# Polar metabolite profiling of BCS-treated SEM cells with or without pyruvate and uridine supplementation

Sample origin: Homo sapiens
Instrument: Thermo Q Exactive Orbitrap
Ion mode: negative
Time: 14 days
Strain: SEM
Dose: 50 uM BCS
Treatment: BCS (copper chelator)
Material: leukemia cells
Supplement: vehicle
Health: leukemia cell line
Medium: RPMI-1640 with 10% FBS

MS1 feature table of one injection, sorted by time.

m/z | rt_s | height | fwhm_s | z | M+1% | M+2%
242.004 | 268 | 8.9e5 | 6 | - | - | -
258.872 | 268 | 7.8e5 | 7 | - | - | -
260.013 | 269 | 8.8e5 | 6 | - | - | -
201.997 | 269 | 9.7e5 | 10 | - | - | -
241.974 | 269 | 9.2e5 | 8 | - | - | -
307.128 | 269 | 7.6e5 | 6 | - | - | -
189.979 | 271 | 1.2e6 | 7 | - | - | -
364.992 | 271 | 1.0e6 | 6 | - | - | -
155.966 | 271 | 8.7e5 | 6 | - | - | -
286.971 | 272 | 9.2e5 | 9 | - | - | -
275.013 | 274 | 8.4e5 | 10 | - | - | -
303.957 | 275 | 7.4e5 | 9 | - | - | -
305.978 | 275 | 1.2e6 | 15 | - | - | -
170.991 | 275 | 1.1e6 | 10 | - | - | -
429.935 | 280 | 1.1e6 | 4 | - | - | -
307.015 | 282 | 1.2e6 | 13 | - | - | -
189.979 | 283 | 1.2e6 | 9 | - | - | -
155.976 | 284 | 1.1e6 | 7 | - | - | -
399.967 | 284 | 8.8e5 | 7 | - | - | -
335.016 | 286 | 1.2e6 | 39 | - | - | -
307.128 | 288 | 8.8e5 | 7 | - | - | -
278.997 | 291 | 7.3e5 | 4 | - | - | -
138.968 | 293 | 1.3e6 | 7 | - | - | -
396.175 | 293 | 8.8e5 | 6 | - | - | -
307.015 | 294 | 1.3e6 | 16 | - | - | -
260.013 | 294 | 9.2e5 | 20 | - | - | -
263.973 | 294 | 1.2e6 | 10 | - | - | -
141.985 | 294 | 1.1e6 | 6 | - | - | -
275.012 | 294 | 9.1e5 | 12 | - | - | -
138.943 | 296 | 9.0e5 | 7 | - | - | -
259.949 | 300 | 4.6e5 | 7 | - | - | -
257.863 | 303 | 1.2e6 | 6 | - | - | -
353.975 | 303 | 1.2e6 | 8 | - | - | -
307.129 | 303 | 1.1e6 | 12 | - | - | -
335.016 | 306 | 9.8e5 | 9 | - | - | -
88.218 | 310 | 9.1e5 | 6 | - | - | -
243.988 | 312 | 1.1e6 | 41 | - | - | -
350.953 | 313 | 7.9e5 | 9 | - | - | -
286.970 | 315 | 1.3e6 | 6 | - | - | -
246.984 | 315 | 1.2e6 | 9 | - | - | -
189.979 | 316 | 1.2e6 | 7 | - | - | -
198.986 | 321 | 1.3e6 | 6 | - | - | -
207.982 | 321 | 1.2e6 | 7 | - | - | -
229.999 | 325 | 8.9e5 | 12 | - | - | -
78.905 | 326 | 1.3e6 | 86 | - | - | -
278.997 | 326 | 8.5e5 | 7 | - | - | -
167.988 | 332 | 1.3e6 | 9 | - | - | -
263.973 | 332 | 1.1e6 | 9 | - | - | -
88.218 | 337 | 1.2e6 | 10 | - | - | -
353.974 | 337 | 1.1e6 | 7 | - | - | -
307.127 | 337 | 9.3e5 | 9 | - | - | -
170.991 | 338 | 1.2e6 | 7 | - | - | -
98.994 | 338 | 9.5e5 | 6 | - | - | -
241.974 | 340 | 1.2e6 | 8 | - | - | -
202.987 | 340 | 1.2e6 | 7 | - | - | -
78.905 | 340 | 1.2e6 | 12 | - | - | -
168.045 | 340 | 1.1e6 | 9 | - | - | -
126.986 | 343 | 1.3e6 | 7 | - | - | -
586.992 | 345 | 1.3e6 | 19 | - | - | -
594.978 | 345 | 1.1e6 | 10 | - | - | -
183.000 | 345 | 1.2e6 | 15 | - | - | -
123.015 | 345 | 9.9e5 | 21 | - | - | -
273.999 | 345 | 9.7e5 | 12 | - | - | -
379.978 | 347 | 1.2e6 | 15 | - | - | -
120.999 | 347 | 8.2e5 | 16 | - | - | -
246.023 | 347 | 4.7e5 | 64 | - | - | -
165.019 | 347 | 3.8e5 | 10 | - | - | -
166.054 | 347 | 3.4e5 | 33 | - | - | -
223.028 | 347 | 3.2e5 | 11 | - | - | -
156.996 | 347 | 3.1e5 | 9 | - | - | -
101.024 | 347 | 2.9e5 | 6 | - | - | -
299.034 | 347 | 2.6e5 | 7 | - | - | -
371.066 | 347 | 1.7e5 | 12 | - | - | -
395.757 | 347 | 1.5e5 | 5 | - | - | -
115.076 | 348 | 9.4e5 | 13 | - | - | -
165.997 | 348 | 6.0e5 | 25 | - | - | -
297.047 | 348 | 4.2e5 | 12 | - | - | -
123.009 | 348 | 3.4e5 | 24 | - | - | -
161.036 | 348 | 2.9e5 | 33 | - | - | -
246.006 | 348 | 2.4e5 | 4 | - | - | -
294.993 | 348 | 2.1e5 | 10 | - | - | -
226.018 | 348 | 2.0e5 | 15 | - | - | -
230.018 | 348 | 1.1e5 | 4 | - | - | -
249.150 | 348 | 1.0e5 | 12 | - | - | -
286.919 | 350 | 5.7e5 | 40 | - | - | -
75.009 | 350 | 7.7e5 | 24 | - | - | -
587.995 | 350 | 3.4e5 | 15 | 1 | 49 | -
813.926 | 350 | 3.4e5 | 12 | - | - | -
378.970 | 350 | 3.2e5 | 15 | - | - | -
93.034 | 350 | 2.8e5 | 15 | - | - | -
382.982 | 350 | 2.6e5 | 6 | - | - | -
369.003 | 350 | 2.4e5 | 25 | - | - | -
74.991 | 350 | 2.0e5 | 9 | - | - | -
166.014 | 350 | 1.9e5 | 25 | - | - | -
277.021 | 350 | 1.2e5 | 4 | - | - | -
145.014 | 351 | 4.1e5 | 9 | - | - | -
284.268 | 351 | 3.4e5 | 46 | - | - | -
108.003 | 351 | 3.3e5 | 10 | - | - | -
169.000 | 351 | 2.7e5 | 15 | - | - | -
139.998 | 351 | 2.7e5 | 10 | - | - | -
